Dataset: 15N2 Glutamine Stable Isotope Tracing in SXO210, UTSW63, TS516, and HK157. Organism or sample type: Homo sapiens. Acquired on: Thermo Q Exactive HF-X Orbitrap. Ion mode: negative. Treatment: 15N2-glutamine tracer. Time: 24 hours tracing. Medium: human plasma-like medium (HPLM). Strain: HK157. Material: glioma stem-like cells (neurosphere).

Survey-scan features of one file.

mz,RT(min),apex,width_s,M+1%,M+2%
375.152,8.63,5.7e4,6,-,-
444.032,8.63,5.6e4,5,-,-
317.930,8.63,5.5e4,13,-,-
167.023,8.63,5.4e4,13,-,-
346.977,8.63,5.3e4,9,-,-
224.990,8.63,4.7e4,8,-,-
301.956,8.63,4.5e4,10,-,-
211.931,8.63,4.3e4,18,-,-
399.941,8.63,4.1e4,5,-,-
241.960,8.63,4.0e4,6,-,-
311.000,8.63,3.7e4,12,-,-
303.013,8.65,5.5e5,8,26,-
197.970,8.65,3.0e5,10,-,-
237.989,8.65,2.0e5,10,-,-
275.125,8.65,1.9e5,8,-,-
140.042,8.65,1.3e5,13,-,-
319.992,8.65,1.1e5,9,-,-
188.061,8.65,8.5e4,4,-,-
161.994,8.65,7.6e4,8,-,-
481.989,8.65,6.9e4,7,-,-
140.009,8.65,6.6e4,9,-,-
384.958,8.65,6.6e4,11,-,-
140.015,8.65,5.7e4,7,-,-
142.016,8.65,5.3e4,7,-,-
351.100,8.65,5.2e4,7,-,-
340.998,8.65,5.0e4,7,-,-
96.977,8.65,4.8e4,26,-,-
444.954,8.65,4.7e4,8,-,-
497.045,8.65,4.3e4,7,-,-
141.048,8.65,3.6e4,12,-,-
222.015,8.67,7.1e5,12,-,-
237.055,8.67,3.3e5,8,-,-
253.050,8.67,1.7e5,7,-,-
326.000,8.67,1.4e5,13,-,-
168.985,8.67,1.3e5,42,-,-
134.047,8.67,1.3e5,24,-,-
300.049,8.67,1.2e5,10,-,-
139.981,8.67,1.1e5,10,-,-
199.968,8.67,1.0e5,12,-,-
357.948,8.67,9.9e4,13,-,-
213.944,8.67,9.2e4,13,-,-
243.997,8.67,9.1e4,14,-,-
382.101,8.67,6.7e4,7,-,-
265.020,8.67,6.3e4,11,-,-
438.985,8.67,5.3e4,9,-,-
451.934,8.67,4.5e4,7,-,-
173.057,8.67,4.0e4,19,-,-
378.925,8.67,3.7e4,8,-,-
308.081,8.67,3.5e4,5,-,-
115.076,8.69,2.8e5,404,-,-
360.011,8.69,2.1e5,10,-,-
341.974,8.69,1.7e5,13,-,-
342.000,8.69,1.1e5,12,-,-
132.923,8.69,1.0e5,38,-,-
182.021,8.69,9.8e4,14,-,-
385.016,8.69,9.1e4,8,-,-
362.951,8.69,7.0e4,9,-,-
284.030,8.69,6.3e4,12,-,-
259.971,8.69,5.6e4,9,-,-
406.039,8.69,5.0e4,5,-,-
309.171,8.69,4.7e4,14,-,-
204.051,8.69,4.4e4,7,-,-
282.034,8.71,4.1e5,10,-,-
320.075,8.71,1.7e5,9,-,-
167.997,8.71,1.1e5,9,-,-
154.062,8.71,1.0e5,21,-,-
274.105,8.71,8.7e4,6,-,-
217.003,8.71,8.2e4,15,-,-
242.985,8.71,6.7e4,100,-,-
278.929,8.71,6.5e4,9,-,-
259.037,8.71,6.5e4,9,-,-
121.004,8.71,6.0e4,31,-,-
408.003,8.71,4.6e4,10,-,-
279.974,8.71,4.6e4,9,-,-
366.109,8.73,4.5e5,8,-,-
213.006,8.73,2.3e5,26,-,-
242.052,8.73,1.2e5,8,-,-
134.046,8.73,1.1e5,26,-,-
175.025,8.73,8.7e4,8,-,-
233.078,8.73,7.3e4,7,-,-
167.979,8.73,5.4e4,6,-,-
217.024,8.73,5.2e4,8,-,-
515.999,8.73,4.4e4,8,-,-
267.027,8.73,4.0e4,7,-,-
87.009,8.75,7.1e5,10,-,-
125.024,8.75,3.5e5,7,-,-
221.012,8.75,2.6e5,8,-,-
359.120,8.75,2.3e5,7,-,-
99.009,8.75,1.8e5,12,-,-
122.033,8.75,1.3e5,19,-,-
205.053,8.75,1.0e5,10,-,-
265.083,8.75,9.7e4,10,-,-
478.043,8.75,7.3e4,10,-,-
277.033,8.75,7.3e4,6,-,-
365.033,8.75,7.1e4,6,-,-
237.015,8.75,7.1e4,6,-,-
139.007,8.75,7.0e4,27,-,-
293.010,8.75,6.1e4,6,-,-
278.982,8.75,5.1e4,7,-,-
97.030,8.75,3.5e4,8,-,-
156.991,8.77,7.0e5,73,-,-
261.059,8.77,3.4e5,8,-,-
171.007,8.77,1.7e5,7,-,-
141.019,8.77,1.1e5,7,-,-
271.052,8.77,1.1e5,16,-,-
316.039,8.77,9.9e4,14,-,-
207.045,8.77,9.7e4,10,-,-
517.087,8.77,8.5e4,7,-,-
167.024,8.77,6.0e4,13,-,-
201.038,8.77,5.8e4,7,-,-
165.041,8.77,5.2e4,57,-,-
159.030,8.77,4.9e4,20,-,-
254.961,8.77,4.5e4,8,-,-
395.027,8.79,9.4e4,9,-,-
411.001,8.79,4.9e4,5,-,-
72.009,8.79,4.4e4,41,-,-
278.026,8.81,2.2e5,8,-,-
168.994,8.81,9.3e4,30,-,-
337.024,8.81,7.7e4,14,-,-
269.955,8.81,7.7e4,6,-,-
239.083,8.81,6.5e4,10,-,-
309.974,8.81,6.3e4,7,-,-
165.059,8.81,6.1e4,12,-,-
374.998,8.81,5.6e4,6,-,-
386.978,8.81,4.8e4,41,-,-
172.970,8.81,4.5e4,28,-,-
78.761,8.81,4.3e4,16,-,-
302.948,8.81,4.0e4,8,-,-
114.020,8.83,7.9e5,10,5,-
196.023,8.83,5.0e5,8,-,-
115.004,8.83,4.2e5,10,-,-
112.040,8.83,3.8e5,10,-,-
371.071,8.83,3.7e5,6,-,-
175.038,8.83,2.7e5,9,-,-
294.000,8.83,2.6e5,7,-,-
74.025,8.83,2.0e5,77,-,-
266.088,8.83,1.2e5,7,-,-
283.091,8.83,1.1e5,8,-,-
168.985,8.83,1.1e5,13,-,-
232.000,8.83,1.0e5,6,-,-
256.044,8.83,9.8e4,6,-,-
163.062,8.83,9.4e4,103,-,-
393.053,8.83,8.4e4,5,-,-
387.045,8.83,7.8e4,5,-,-
253.982,8.83,5.6e4,8,-,-
119.059,8.83,5.6e4,31,-,-
174.037,8.85,8.1e5,8,-,-
174.035,8.85,6.8e5,9,-,-
156.030,8.85,4.1e5,10,-,-
174.053,8.85,3.4e5,8,-,-
224.841,8.85,1.6e5,27,-,-
211.997,8.85,1.5e5,8,-,-
174.030,8.85,1.5e5,7,-,-
171.103,8.85,8.8e4,104,-,-
331.956,8.85,8.5e4,6,-,-
367.053,8.85,7.4e4,66,-,-
175.001,8.85,7.2e4,10,-,-
526.078,8.85,6.4e4,6,-,-
412.074,8.85,5.7e4,7,-,-
349.023,8.85,4.8e4,23,-,-
261.109,8.86,5.1e5,9,12,-
174.028,8.86,2.3e5,10,-,-
243.099,8.86,1.4e5,10,-,-
314.937,8.86,1.1e5,15,-,-
315.982,8.86,1.1e5,7,-,-
120.981,8.86,1.1e5,7,-,-
384.834,8.86,8.8e4,15,-,-
112.004,8.86,3.9e4,26,-,-
137.036,8.86,3.8e4,43,-,-
192.018,8.88,2.7e5,7,-,-
247.985,8.88,2.7e5,8,-,-
421.065,8.88,1.7e5,6,-,-
443.047,8.88,1.4e5,6,-,-
311.977,8.88,1.2e5,5,-,-
351.970,8.88,1.1e5,7,-,-
363.001,8.88,9.1e4,7,-,-
367.943,8.88,8.9e4,6,-,-
78.972,8.88,8.6e4,9,-,-
454.078,8.88,7.7e4,6,-,-
78.946,8.88,7.6e4,10,-,-
126.020,8.88,4.3e4,10,-,-
373.030,8.88,4.3e4,9,-,-
87.020,8.88,3.9e4,29,-,-
243.042,8.90,8.2e5,12,10,-
323.029,8.90,7.2e5,9,11,17
232.011,8.90,7.1e5,8,-,-
174.046,8.90,3.1e5,10,-,-
323.009,8.90,1.8e5,7,-,-
329.988,8.90,1.7e5,8,-,-
168.950,8.90,1.5e5,15,-,-
174.047,8.90,1.5e5,12,-,-
134.028,8.90,1.3e5,8,-,-
314.014,8.90,1.2e5,9,-,-
288.006,8.90,8.4e4,8,-,-
338.982,8.90,7.1e4,7,-,-
327.951,8.90,7.0e4,5,-,-
222.057,8.90,6.6e4,7,-,-
198.958,8.90,6.5e4,7,-,-
427.966,8.90,5.2e4,19,-,-
185.082,8.90,4.7e4,18,-,-
198.918,8.90,4.6e4,6,-,-
87.047,8.90,4.2e4,20,-,-
586.016,8.90,4.0e4,8,-,-
314.003,8.90,3.9e4,5,-,-
309.988,8.90,3.9e4,7,-,-
433.973,8.90,3.8e4,6,-,-
128.038,8.90,3.6e4,16,-,-
259.016,8.92,3.6e5,10,-,-
385.111,8.92,1.0e5,30,-,-
403.011,8.92,8.7e4,6,-,-
112.052,8.92,7.0e4,17,-,-
260.089,8.92,6.2e4,6,-,-
299.009,8.92,4.8e4,14,-,-
483.010,8.92,4.3e4,8,-,-
301.001,8.92,4.0e4,10,-,-
164.010,8.94,2.9e5,118,-,-
613.141,8.94,1.9e5,9,-,-
467.035,8.94,9.0e4,10,-,-
233.078,8.94,8.4e4,9,-,-
382.551,8.94,8.4e4,12,-,-
248.973,8.94,7.0e4,81,-,-
325.046,8.94,6.0e4,8,-,-
315.054,8.94,6.0e4,6,-,-
308.073,8.94,5.9e4,10,-,-
391.059,8.94,5.6e4,7,-,-
120.012,8.94,4.6e4,6,-,-
94.991,8.94,4.2e4,39,-,-
346.045,8.94,4.0e4,19,-,-
324.038,8.94,3.9e4,7,-,-
137.024,8.94,3.5e4,125,-,-
267.027,8.94,3.5e4,15,-,-
356.993,8.96,5.1e5,9,11,-
203.067,8.96,3.3e5,8,-,-
628.057,8.96,3.0e5,9,19,-
374.979,8.96,1.6e5,9,-,-
644.031,8.96,1.3e5,9,-,-
384.960,8.96,1.1e5,7,-,-
390.953,8.96,1.1e5,7,-,-
378.975,8.96,1.0e5,10,-,-
376.976,8.96,9.4e4,9,-,-
304.061,8.96,5.8e4,6,-,-
85.004,8.96,5.2e4,17,-,-
195.051,8.96,4.5e4,20,-,-
209.030,8.96,4.2e4,52,-,-
130.957,8.96,3.9e4,29,-,-
115.015,8.96,3.9e4,28,-,-
302.534,8.98,4.4e5,12,-,-
174.947,8.98,1.2e5,7,-,-
303.035,8.98,7.5e4,12,-,-
650.039,8.98,5.6e4,9,-,-
323.038,8.98,4.5e4,30,-,-
394.949,8.98,4.2e4,7,-,-
177.040,8.98,4.0e4,27,-,-
324.946,9.00,5.0e5,7,-,-
246.968,9.00,4.4e5,7,-,-
228.958,9.00,1.2e5,7,-,-
250.994,9.00,7.8e4,7,-,-
392.950,9.00,5.9e4,7,-,-
338.989,9.00,5.8e4,8,-,-
402.923,9.00,4.9e4,8,-,-
224.839,9.00,4.8e4,23,-,-
234.914,9.00,3.5e4,5,-,-
116.928,9.02,1.2e5,13,-,-
193.035,9.02,9.1e4,9,-,-
319.115,9.02,8.9e4,8,-,-
155.005,9.02,8.9e4,54,-,-
351.998,9.02,6.7e4,9,-,-
666.013,9.02,5.5e4,9,-,-
119.011,9.02,5.4e4,29,-,-
369.983,9.04,2.6e5,9,13,-
385.957,9.04,1.3e5,9,-,-
259.921,9.04,5.0e4,17,-,-
188.057,9.04,4.7e4,21,-,-
110.940,9.04,4.1e4,13,-,-
339.928,9.04,4.0e4,12,-,-
407.902,9.04,3.6e4,11,-,-
347.003,9.06,1.6e5,9,-,-
340.924,9.06,1.2e5,12,-,-
171.139,9.06,4.5e4,61,-,-
425.950,9.06,3.9e4,7,-,-
211.931,9.06,3.9e4,29,-,-
210.932,9.08,4.5e5,30,-,-
258.921,9.08,2.6e5,93,-,-
286.912,9.08,1.5e5,14,-,-
209.934,9.08,1.2e5,32,-,-
219.062,9.08,8.9e4,9,-,-
141.020,9.08,8.8e4,15,-,-
348.999,9.08,7.1e4,9,35,-
276.932,9.08,6.9e4,90,-,-
217.030,9.10,2.9e5,36,-,-
347.040,9.10,6.6e4,9,-,-
110.025,9.10,3.6e4,30,-,-
129.019,9.12,2.1e5,11,-,-
171.066,9.12,4.3e4,59,-,-
115.999,9.14,7.5e5,14,-,-
251.004,9.14,1.2e5,9,-,-
322.045,9.14,8.8e4,11,-,-
328.981,9.14,8.2e4,8,-,-
103.040,9.14,5.3e4,39,-,-
229.012,9.16,1.2e5,11,-,-
289.116,9.16,7.2e4,7,-,-
259.030,9.16,6.4e4,7,-,-
542.988,9.16,4.9e4,9,-,-
460.985,9.18,1.2e5,12,-,-
112.040,9.18,9.7e4,9,-,-
423.029,9.18,6.8e4,9,-,-
476.959,9.18,6.2e4,11,-,-
560.141,9.18,5.8e4,8,-,-
363.008,9.18,4.2e4,9,-,-
94.993,9.18,4.0e4,13,-,-
160.962,9.18,3.8e4,7,-,-
237.092,9.18,3.7e4,27,-,-
173.009,9.18,3.6e4,5,-,-
115.999,9.19,8.0e5,6,-,-
291.084,9.19,8.0e5,6,8,-
341.026,9.19,6.8e5,9,9,-
519.053,9.19,3.8e5,7,18,-
414.978,9.19,3.3e5,5,-,-
357.000,9.19,2.9e5,8,-,-
541.035,9.19,2.8e5,7,18,-
318.989,9.19,1.7e5,7,-,-
378.982,9.19,1.7e5,9,-,-
333.971,9.19,1.6e5,13,-,-
557.009,9.19,1.5e5,7,-,-
311.169,9.19,1.1e5,25,-,-
272.883,9.19,1.1e5,28,-,-
208.065,9.19,8.9e4,30,-,-
241.012,9.19,8.1e4,8,-,-
445.011,9.19,7.9e4,12,-,-
439.003,9.19,7.0e4,11,-,-
440.974,9.19,6.7e4,7,-,-
155.010,9.19,6.5e4,15,-,-
139.007,9.19,6.3e4,26,-,-
563.017,9.19,5.6e4,7,-,-
411.949,9.19,5.1e4,20,-,-
242.965,9.19,4.9e4,9,-,-
315.961,9.19,4.7e4,9,-,-
252.924,9.19,4.6e4,13,-,-
332.975,9.19,4.5e4,14,-,-
448.005,9.19,4.4e4,18,-,-
422.963,9.19,4.2e4,6,-,-
600.973,9.19,4.1e4,5,-,-
396.866,9.19,3.8e4,20,-,-
135.045,9.19,3.7e4,19,-,-
326.188,9.19,3.6e4,47,-,-
426.023,9.21,3.6e5,12,13,-
116.035,9.21,2.3e5,12,-,-
316.981,9.21,1.7e5,11,-,-
362.997,9.21,1.6e5,8,-,-
285.019,9.21,6.6e4,9,-,-
318.978,9.21,5.9e4,9,-,-
332.955,9.21,5.6e4,11,-,-
578.991,9.21,5.3e4,6,-,-
299.966,9.21,5.2e4,21,-,-
362.000,9.21,5.0e4,13,-,-
297.153,9.21,4.1e4,26,-,-
148.015,9.21,4.1e4,71,-,-
157.051,9.21,4.0e4,46,-,-
173.057,9.21,3.9e4,21,-,-
384.990,9.21,3.7e4,15,-,-
259.099,9.23,1.7e5,9,-,-
394.955,9.23,8.5e4,7,-,-
200.955,9.23,8.3e4,13,-,-
160.028,9.23,4.8e4,7,-,-
259.011,9.23,4.3e4,6,-,-
197.012,9.23,3.8e4,16,-,-
346.993,9.25,6.2e5,12,-,-
265.148,9.25,1.8e5,33,-,-
350.103,9.25,7.6e4,8,-,-
234.914,9.25,5.4e4,8,-,-
140.917,9.27,1.1e5,15,-,-
303.003,9.27,1.0e5,12,-,-
257.925,9.27,7.5e4,96,-,-
122.907,9.27,7.4e4,7,-,-
141.020,9.27,6.4e4,18,-,-
194.947,9.27,5.6e4,16,-,-
216.929,9.27,5.2e4,21,-,-
289.964,9.27,4.2e4,21,-,-
120.035,9.27,3.5e4,36,-,-
435.120,9.29,5.4e4,9,-,-
96.987,9.29,3.9e4,32,-,-
155.038,9.29,3.5e4,26,-,-
178.973,9.31,1.6e5,25,-,-
298.932,9.31,7.9e4,22,-,-
260.976,9.31,4.5e4,23,-,-
298.070,9.33,1.6e5,9,-,-
154.928,9.33,4.9e4,29,-,-
103.004,9.35,2.3e5,13,-,-
168.985,9.35,9.3e4,13,-,-
282.958,9.35,5.8e4,21,-,-
119.037,9.35,4.1e4,8,-,-
313.931,9.35,4.1e4,13,-,-
119.947,9.35,3.6e4,40,-,-
228.983,9.37,1.9e5,13,-,-
118.005,9.37,7.5e4,49,-,-
93.009,9.37,6.7e4,16,-,-
229.029,9.37,4.9e4,18,-,-
463.037,9.37,3.6e4,6,-,-
124.999,9.39,6.8e5,18,-,-
145.014,9.39,5.7e5,8,-,-
